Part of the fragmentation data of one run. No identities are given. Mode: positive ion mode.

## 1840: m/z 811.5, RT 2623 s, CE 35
424.2 16
570.5 97
697.0 18
717.0 16
775.1 29
790.8 26
792.0 19
792.8 91
793.6 100
794.6 24

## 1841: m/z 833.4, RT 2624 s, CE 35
718.9 5
787.0 4
796.9 6
803.4 4
804.5 4
805.4 7
811.2 3
814.2 8
815.3 100
818.1 3

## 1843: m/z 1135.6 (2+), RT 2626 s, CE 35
992.3 8
1001.2 100
1050.7 15
1117.3 10
1118.8 5
1258.5 7
1414.7 7
1653.8 15
1654.9 7
1741.8 5

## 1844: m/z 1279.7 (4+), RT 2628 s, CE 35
827.6 51
1052.1 56
1176.6 35
1177.7 43
1195.2 59
1261.6 38
1353.4 46
1428.6 100
1429.3 41
1576.9 52

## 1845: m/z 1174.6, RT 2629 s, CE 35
1027.5 4
1107.6 4
1138.5 8
1141.9 6
1147.0 5
1150.7 5
1154.6 5
1155.9 37
1156.6 100
1157.6 4

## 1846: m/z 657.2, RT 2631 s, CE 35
543.1 13
563.0 12
613.1 15
621.1 13
628.8 10
636.7 11
638.3 36
639.2 100
640.2 14
656.9 10

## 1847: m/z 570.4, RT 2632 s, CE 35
325.2 22
396.3 16
424.1 28
442.1 8
477.1 8
525.4 7
534.2 9
535.2 9
552.0 100
553.2 19

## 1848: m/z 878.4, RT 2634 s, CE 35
761.4 13
765.5 33
833.5 14
842.3 12
843.4 15
850.5 37
857.7 11
859.5 40
860.4 100
861.4 80

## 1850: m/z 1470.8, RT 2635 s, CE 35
1058.6 5
1084.7 4
1085.6 9
1102.6 100
1410.8 5
1426.8 12
1435.8 6
1436.8 7
1453.1 39
1453.8 51

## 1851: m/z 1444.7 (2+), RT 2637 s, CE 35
1217.7 31
1347.5 22
1400.5 26
1401.6 50
1418.6 81
1419.6 32
1470.8 100
1471.8 50
1541.8 48
1542.9 25

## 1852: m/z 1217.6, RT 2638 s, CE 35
1058.6 5
1084.6 3
1085.7 8
1102.6 100
1156.7 4
1173.6 15
1183.6 5
1199.0 4
1199.9 24
1200.7 58

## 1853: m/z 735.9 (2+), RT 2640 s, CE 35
369.2 40
534.3 85
647.4 88
718.5 49
760.5 57
888.5 63
937.5 28
989.5 100
1102.6 53
1217.6 31

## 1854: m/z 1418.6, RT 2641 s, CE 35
1058.4 34
1354.6 55
1365.6 23
1382.0 17
1382.6 65
1383.6 71
1384.7 35
1399.8 31
1400.6 100
1401.6 50

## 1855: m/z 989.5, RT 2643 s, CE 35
928.6 9
945.5 100
954.4 11
955.6 14
967.4 9
968.4 27
971.5 35
972.5 55
974.4 31
977.1 12

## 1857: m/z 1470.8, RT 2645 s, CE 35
1058.7 4
1085.7 8
1102.6 100
1200.8 4
1410.7 5
1426.8 13
1435.8 7
1436.8 7
1452.7 28
1453.7 64

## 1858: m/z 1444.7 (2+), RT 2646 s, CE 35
1102.6 18
1217.7 32
1338.4 17
1384.5 19
1400.5 27
1401.6 38
1418.5 76
1470.8 100
1471.8 26
1541.8 53

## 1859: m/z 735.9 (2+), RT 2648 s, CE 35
369.3 37
534.2 81
647.3 87
717.6 29
718.6 43
727.1 31
760.4 62
888.6 55
989.5 100
1102.6 49

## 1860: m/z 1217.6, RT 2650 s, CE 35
1058.6 5
1084.5 4
1085.6 7
1102.6 100
1173.7 13
1182.6 4
1183.8 4
1198.4 4
1199.7 30
1200.6 64

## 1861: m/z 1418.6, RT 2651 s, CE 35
1058.5 39
1354.4 42
1365.5 21
1382.5 61
1383.6 40
1384.6 32
1396.0 24
1399.7 65
1400.7 100
1401.6 74

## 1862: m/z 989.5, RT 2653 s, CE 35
945.0 24
945.6 100
955.6 19
962.0 21
968.2 41
970.9 38
971.6 51
972.5 68
974.0 20
974.7 35

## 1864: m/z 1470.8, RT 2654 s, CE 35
1058.6 5
1085.6 9
1102.6 100
1296.6 4
1410.7 6
1426.8 16
1436.0 8
1436.8 7
1452.9 38
1453.8 61

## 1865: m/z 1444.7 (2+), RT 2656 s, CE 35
1217.7 32
1338.2 24
1347.4 20
1400.6 27
1401.6 45
1418.6 68
1426.9 20
1470.8 100
1471.8 28
1541.9 44

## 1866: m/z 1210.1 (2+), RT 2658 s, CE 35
958.7 31
1126.9 54
1135.6 76
1144.3 66
1165.6 29
1183.9 35
1191.9 89
1192.8 100
1886.8 30
1905.0 35

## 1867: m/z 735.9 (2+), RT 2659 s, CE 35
369.1 38
534.3 90
647.4 77
717.3 47
718.2 54
726.9 32
760.5 62
888.5 55
989.6 100
1102.7 50

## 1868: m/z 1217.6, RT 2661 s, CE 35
1085.6 8
1102.6 100
1156.7 5
1173.0 6
1173.8 12
1176.1 5
1182.7 7
1183.8 7
1199.7 26
1200.7 62

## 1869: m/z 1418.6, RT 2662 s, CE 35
1041.4 24
1058.6 23
1354.5 75
1366.9 23
1382.5 78
1383.6 72
1397.2 21
1399.7 84
1400.6 100
1401.6 63

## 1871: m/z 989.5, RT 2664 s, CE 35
945.7 100
955.7 18
962.5 18
967.7 23
968.5 32
971.2 68
972.4 71
974.4 29
975.0 17
977.0 19

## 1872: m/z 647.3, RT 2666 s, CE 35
403.2 14
532.9 11
553.0 12
610.9 12
612.3 13
613.3 30
627.0 12
628.3 20
629.1 100
630.4 94

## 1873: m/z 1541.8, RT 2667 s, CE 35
1102.7 54
1355.9 5
1356.9 7
1373.2 15
1373.9 90
1506.2 8
1506.9 11
1522.5 6
1523.8 100
1524.8 25

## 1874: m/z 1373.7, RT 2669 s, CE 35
1085.7 6
1102.7 100
1217.6 6
1329.8 14
1336.8 7
1338.7 22
1351.9 5
1354.7 22
1355.7 26
1356.7 64

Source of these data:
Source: Homo sapiens
MS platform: Thermo LTQ XL
Study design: In-gel proteomic characterization of pooled exercise-induced sweat to deepen coverage of the sweat protein content. Pooled sweat was separated on two SDS-PAGE gels with different loading (peptide-based vs protein-based), and gel slices were analysed.
Material: sweat
Fraction: gel slice 2
Treatment: exercise on treadmill
Method: gel loaded with 175ug_Peptide
Data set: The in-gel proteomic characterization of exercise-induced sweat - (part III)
